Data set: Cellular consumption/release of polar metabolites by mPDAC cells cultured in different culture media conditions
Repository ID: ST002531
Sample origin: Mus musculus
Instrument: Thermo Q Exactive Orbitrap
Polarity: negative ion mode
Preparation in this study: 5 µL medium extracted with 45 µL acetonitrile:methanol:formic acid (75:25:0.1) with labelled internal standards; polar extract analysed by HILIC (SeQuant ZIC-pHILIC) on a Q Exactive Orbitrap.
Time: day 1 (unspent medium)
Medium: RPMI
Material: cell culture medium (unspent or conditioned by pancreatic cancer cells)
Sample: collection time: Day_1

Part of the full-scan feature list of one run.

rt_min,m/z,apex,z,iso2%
9.24,130.846,4.6e4,-,-
9.24,237.872,4.4e4,-,-
9.24,76.959,4.4e4,-,-
9.24,81.197,4.3e4,-,-
9.24,222.608,3.6e4,-,-
9.26,136.864,1.4e5,-,-
9.26,397.096,1.2e5,-,-
9.26,217.017,1.0e5,-,-
9.26,201.804,9.2e4,-,-
9.26,88.005,8.8e4,-,-
9.26,132.901,7.6e4,-,-
9.26,159.592,6.6e4,-,-
9.26,405.082,5.5e4,-,-
9.26,85.250,4.8e4,-,-
9.26,82.636,3.9e4,-,-
9.28,260.982,1.3e5,-,-
9.28,222.048,6.9e4,-,-
9.28,329.088,4.2e4,-,-
9.28,301.902,4.1e4,-,-
9.30,258.984,1.5e5,-,-
9.30,295.009,1.4e5,-,-
9.30,170.835,1.3e5,-,-
9.30,74.025,8.9e4,-,-
9.30,116.973,8.8e4,-,-
9.30,376.968,6.0e4,-,-
9.30,140.835,3.1e4,-,-
9.32,284.064,1.1e5,-,-
9.32,176.995,5.7e4,-,-
9.32,137.988,4.1e4,-,-
9.32,167.031,4.0e4,-,-
9.34,403.085,1.7e5,-,-
9.34,257.821,1.6e5,-,-
9.34,255.824,1.5e5,-,-
9.34,259.818,7.3e4,-,-
9.34,425.067,7.1e4,-,-
9.34,237.016,6.3e4,-,-
9.34,350.364,4.6e4,-,-
9.34,128.973,4.4e4,-,-
9.34,137.979,4.1e4,-,-
9.34,78.766,3.1e4,-,-
